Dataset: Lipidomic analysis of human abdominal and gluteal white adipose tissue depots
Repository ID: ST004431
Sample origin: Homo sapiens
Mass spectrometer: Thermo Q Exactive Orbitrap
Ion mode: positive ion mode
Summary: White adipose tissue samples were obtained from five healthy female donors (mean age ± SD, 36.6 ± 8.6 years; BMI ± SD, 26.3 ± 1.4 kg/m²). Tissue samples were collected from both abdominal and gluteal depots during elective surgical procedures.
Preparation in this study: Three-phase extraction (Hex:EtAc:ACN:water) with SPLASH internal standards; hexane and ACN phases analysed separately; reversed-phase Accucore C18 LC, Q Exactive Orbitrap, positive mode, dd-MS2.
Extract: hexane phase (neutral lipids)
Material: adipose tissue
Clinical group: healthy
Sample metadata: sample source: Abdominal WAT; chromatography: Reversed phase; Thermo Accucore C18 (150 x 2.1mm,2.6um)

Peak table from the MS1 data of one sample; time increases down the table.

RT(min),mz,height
3.93,513.095,5.0e4
3.97,452.395,5.1e5
3.97,256.264,2.6e5
3.97,305.913,1.6e5
3.97,396.384,1.4e5
3.97,369.384,9.5e4
3.97,646.472,7.1e4
3.97,492.866,6.8e4
3.97,754.654,5.1e4
4.02,682.364,2.9e5
4.02,580.434,5.7e4
4.02,736.610,5.5e4
4.02,333.335,4.2e4
4.06,554.177,7.2e5
4.06,300.290,6.1e5
4.06,399.179,5.5e5
4.06,298.347,2.0e5
4.06,582.208,1.0e5
4.06,537.151,9.9e4
4.06,755.532,5.0e4
4.11,371.102,2.9e5
4.11,400.379,8.2e4
4.11,370.129,5.6e4
4.11,322.272,5.2e4
4.11,420.825,4.6e4
4.15,540.448,2.1e5
4.15,518.370,2.0e5
4.15,523.325,1.4e5
4.15,399.359,4.9e4
4.15,509.875,4.5e4
4.19,358.368,5.3e5
4.19,422.400,2.3e5
4.24,712.007,1.0e5
4.24,497.425,8.5e4
4.24,429.122,5.6e4
4.24,388.394,5.3e4
4.24,259.133,5.2e4
4.28,667.480,2.1e5
4.28,672.527,6.4e4
4.28,872.772,4.9e4
4.28,385.154,4.1e4
4.33,734.021,7.7e4
4.37,342.301,8.1e4
4.37,607.096,6.5e4
4.37,453.220,5.7e4
4.37,426.395,5.2e4
4.42,623.454,3.4e5
4.42,645.968,2.1e5
4.42,393.290,1.7e5
4.42,689.493,1.6e5
4.42,447.348,1.3e5
4.42,391.342,1.1e5
4.42,563.404,1.1e5
4.42,408.286,7.8e4
4.42,372.167,6.1e4
4.42,261.093,5.1e4
4.42,314.342,4.9e4
4.46,384.208,8.5e5
4.46,459.267,5.3e5
4.46,408.369,3.9e5
4.46,504.324,3.4e5
4.46,454.426,1.1e5
4.46,282.280,1.1e5
4.46,646.471,6.7e4
4.46,680.482,6.2e4
4.46,430.854,5.6e4
4.46,337.217,4.8e4
4.51,270.279,2.2e5
4.51,253.180,7.0e4
4.51,300.217,5.4e4
4.55,557.414,4.4e5
4.55,579.427,4.3e5
4.55,364.342,4.1e5
4.55,601.440,3.7e5
4.55,347.316,2.3e5
4.55,392.265,2.0e5
4.55,563.070,1.4e5
4.55,835.586,8.5e4
4.55,392.835,4.2e4
4.59,363.871,6.9e4
4.64,363.293,2.6e5
4.64,512.468,1.4e5
4.64,578.080,9.1e4
4.64,372.066,6.8e4
4.64,385.379,5.9e4
4.64,432.332,4.7e4
4.69,535.401,4.3e5
4.69,513.388,3.4e5
4.69,303.290,3.1e5
4.69,748.538,2.2e5
4.69,320.316,1.5e5
4.69,325.272,1.3e5
4.69,727.026,1.0e5
4.69,592.420,6.8e4
4.69,773.487,6.6e4
4.69,353.268,5.6e4
4.73,491.375,3.1e5
4.73,474.307,1.5e5
4.73,814.076,1.3e5
4.73,469.863,1.1e5
4.73,549.063,9.3e4
4.73,391.830,8.9e4
4.73,833.640,7.0e4
4.73,545.461,7.0e4
4.73,436.871,6.2e4
4.73,452.338,6.1e4
4.73,385.275,6.1e4
4.73,847.759,5.8e4
4.77,340.394,4.5e5
4.77,534.387,1.2e5
4.77,385.235,1.0e5
4.77,476.307,8.4e4
4.77,920.689,7.6e4
4.82,770.049,2.6e5
4.82,749.039,9.6e4
4.82,261.093,6.9e4
4.82,964.715,6.8e4
4.82,508.368,4.7e4
4.86,747.535,5.1e5
4.86,469.362,2.1e5
4.86,326.306,2.0e5
4.86,363.252,1.9e5
4.86,700.558,1.3e5
4.86,356.279,8.6e4
4.86,592.755,7.7e4
4.86,607.431,7.2e4
4.86,510.437,6.3e4
4.86,482.856,5.6e4
4.91,723.589,8.6e5
4.91,704.010,7.8e5
4.91,519.375,3.3e5
4.91,577.745,1.3e5
4.91,876.663,1.1e5
4.91,378.358,9.7e4
4.91,836.089,8.4e4
4.91,431.859,6.2e4
4.91,513.418,5.7e4
4.95,726.023,5.8e5
4.95,408.309,1.5e5
4.95,466.411,7.0e4
5.00,340.285,4.4e5
5.00,533.719,1.8e5
5.00,813.574,1.6e5
5.00,548.394,1.6e5
5.00,431.384,1.3e5
5.00,832.637,1.3e5
5.00,563.738,9.6e4
5.00,414.321,8.0e4
5.04,659.984,1.2e6
5.04,769.548,3.3e5
5.04,519.043,2.3e5
5.04,791.561,2.0e5
5.04,788.610,1.3e5
5.04,612.505,1.1e5
5.04,1168.852,9.9e4
5.04,365.267,7.8e4
5.09,395.389,1.7e5
5.09,356.910,1.5e5
5.09,412.416,1.2e5
5.09,341.398,1.2e5
5.09,422.385,7.9e4
5.09,448.338,6.0e4
5.13,409.343,1.6e6
5.13,431.325,7.0e5
5.13,638.472,5.7e5
5.13,454.401,4.3e5
5.13,424.415,2.0e5
5.13,616.961,1.7e5
5.13,504.702,1.4e5
5.13,744.584,1.3e5
5.13,519.712,1.2e5
5.13,373.900,9.4e4
5.13,410.276,6.7e4
5.17,628.196,1.1e6
5.17,725.521,8.4e5
5.17,454.462,7.4e5
5.17,512.449,2.5e5
5.17,317.305,1.5e5
5.17,490.375,7.9e4
5.17,413.289,7.1e4
5.17,304.896,6.8e4
5.17,864.765,5.6e4
5.22,703.508,1.1e6
5.22,550.922,1.4e5
5.26,681.495,1.4e6
5.26,572.935,1.5e5
5.26,1124.826,1.4e5
5.26,656.531,1.3e5
5.26,753.644,7.5e4
5.26,322.186,6.8e4
5.26,736.609,6.4e4
5.26,375.845,5.9e4
5.31,450.431,2.1e5
5.31,528.908,9.8e4
5.31,892.795,5.9e4
5.35,310.311,4.2e5
5.35,512.468,2.2e5
5.35,638.974,1.6e5
5.35,1081.803,1.2e5
5.35,659.288,9.8e4
5.35,368.220,9.8e4
5.35,598.507,8.8e4
5.35,530.406,8.5e4
5.35,518.406,7.8e4
5.35,696.578,7.0e4
5.40,328.321,6.0e5
5.40,423.330,3.3e5
5.40,948.720,3.2e5
5.40,1036.773,2.8e5
5.40,353.342,7.4e4
5.45,955.591,1.5e6
5.45,978.667,9.2e5
5.45,616.460,6.0e5
5.45,281.174,6.0e4
5.45,464.895,5.7e4
5.49,505.391,1.4e6
5.49,992.746,2.9e5
5.49,594.948,1.6e5
5.49,524.453,1.2e5
5.49,363.228,9.7e4
5.53,279.159,1.4e6
5.53,483.378,1.0e6
5.53,422.327,9.5e5
5.53,803.544,7.9e5
5.53,454.293,6.4e5
5.53,572.433,5.0e5
5.53,450.358,4.0e5
5.53,540.427,2.7e5
5.53,261.149,2.0e5
5.53,480.427,1.7e5
5.53,481.255,1.5e5
5.53,480.369,1.4e5
5.53,798.591,1.4e5
5.53,568.479,1.2e5
5.53,473.325,1.1e5
5.53,538.146,9.4e4
5.53,688.498,9.1e4
5.53,371.327,7.6e4
5.53,520.334,7.3e4
5.53,277.217,7.2e4
5.53,862.749,6.1e4
5.58,549.919,1.4e6
5.58,391.264,2.1e5
5.58,840.656,1.9e5
5.58,845.612,1.9e5
5.58,712.609,8.4e4
5.58,602.428,7.9e4
5.58,330.264,6.8e4
5.63,510.453,8.6e5
5.63,461.364,5.4e5
5.63,904.694,4.0e5
5.63,352.246,2.1e5
5.63,257.100,1.1e5
5.63,881.757,1.1e5
5.63,521.383,1.0e5
5.67,527.905,1.1e6
5.67,783.575,8.9e5
5.67,288.922,5.4e5
5.67,860.668,5.3e5
5.67,379.253,2.2e5
5.67,436.400,2.2e5
5.67,1080.799,2.1e5
5.67,474.380,1.4e5
5.67,279.180,7.5e4
5.67,408.286,7.0e4
5.67,470.351,6.9e4
5.67,478.844,6.2e4
5.67,507.138,6.2e4
5.71,259.191,1.5e6
5.71,301.238,4.3e5
5.71,430.390,4.1e5
5.71,441.888,1.1e5
5.71,311.257,7.5e4
5.71,504.390,6.6e4
5.71,491.113,6.5e4
5.71,270.316,5.8e4
5.76,816.641,5.3e5
5.76,479.335,8.5e4
5.76,832.636,5.7e4
5.80,478.179,2.3e5
5.80,405.301,1.2e5
5.80,375.347,1.1e5
5.80,497.425,6.3e4
5.85,772.615,5.1e5
5.85,824.662,2.7e5
5.85,392.374,2.7e5
5.85,829.617,2.7e5
5.85,298.311,2.4e5
5.85,484.381,2.4e5
5.89,386.400,1.3e5
5.89,427.283,1.0e5
5.89,623.955,6.2e4
5.94,372.328,1.0e6
5.98,948.656,6.0e5
5.98,728.589,5.2e5
5.98,331.321,1.6e5
5.98,414.183,1.1e5
5.98,558.402,8.8e4
5.98,750.625,7.9e4
5.98,265.217,6.4e4
5.98,322.186,6.3e4
5.98,363.172,5.6e4
6.02,459.303,1.1e6
6.02,338.342,7.4e5
6.02,684.562,4.4e5
6.02,490.346,1.4e5
6.02,519.360,1.4e5
6.02,371.102,1.2e5
6.02,372.066,5.7e4
6.07,504.361,1.4e6
6.07,702.215,1.3e6
6.07,481.285,5.9e5
6.07,497.259,1.9e5
6.07,307.857,1.1e5
6.07,255.160,7.3e4
6.11,340.322,1.9e5
6.11,354.337,1.3e5
6.11,257.136,5.6e4
6.16,640.536,3.7e5
6.16,458.275,1.5e5
6.16,482.325,5.3e4
6.20,424.898,1.5e5
6.20,454.462,9.4e4
6.25,354.301,4.9e5
6.25,273.262,1.3e5
6.25,293.174,7.3e4
6.25,507.368,5.9e4
6.29,464.374,1.3e6
6.29,751.621,7.4e5
6.29,457.272,5.1e5
6.29,596.510,4.1e5
6.29,801.554,3.6e5
6.29,822.483,2.2e5
6.29,829.584,2.1e5
6.29,707.594,1.3e5
6.33,565.405,7.9e5
6.33,546.437,8.8e4
6.33,322.272,7.3e4
6.33,280.891,6.0e4
6.38,432.301,4.8e5
6.38,410.319,2.4e5
6.38,266.173,2.0e5
6.38,764.641,9.1e4
6.38,557.346,7.0e4
6.38,384.347,6.5e4
6.38,725.613,5.8e4
6.42,552.484,3.8e5
6.42,324.327,1.6e5
6.42,656.510,1.3e5
6.42,551.393,9.9e4
6.42,736.610,6.7e4
6.42,277.217,6.3e4
6.47,525.311,1.6e6
6.47,423.327,3.5e5
6.47,388.255,1.3e5
6.47,580.417,6.2e4
6.47,518.406,5.7e4
6.47,295.884,5.0e4
6.51,450.338,9.3e5
6.51,472.319,5.0e5
6.51,778.656,9.1e4
6.51,411.172,7.1e4
6.51,907.775,6.8e4
6.51,431.859,6.2e4
6.55,508.458,3.3e5
6.55,659.288,1.2e5
6.55,265.180,6.4e4
6.55,514.878,5.8e4
6.55,304.896,5.6e4
6.55,252.158,5.0e4
6.60,554.443,5.7e5
6.60,496.473,1.7e5
6.60,881.758,1.2e5
6.60,792.672,6.1e4
6.60,494.830,5.7e4
6.64,513.390,2.2e5
6.64,447.384,1.9e5
6.64,407.314,7.9e4
6.64,504.860,7.6e4
6.64,399.348,7.4e4
6.64,321.241,6.0e4
6.64,647.385,5.4e4
6.69,989.764,7.1e4
6.69,261.112,6.6e4
6.69,495.835,5.4e4
6.69,855.741,5.2e4
6.73,259.133,1.0e5
6.73,882.761,7.4e4
6.73,371.327,7.3e4
6.73,372.167,7.1e4
6.73,315.253,6.8e4
6.73,285.206,6.3e4
6.73,277.141,5.3e4
6.73,641.839,4.9e4
6.78,338.342,7.9e5
6.78,360.325,1.8e5
6.78,400.415,9.1e4
6.82,471.288,3.3e5
6.82,253.180,7.2e4
6.86,552.198,1.1e6
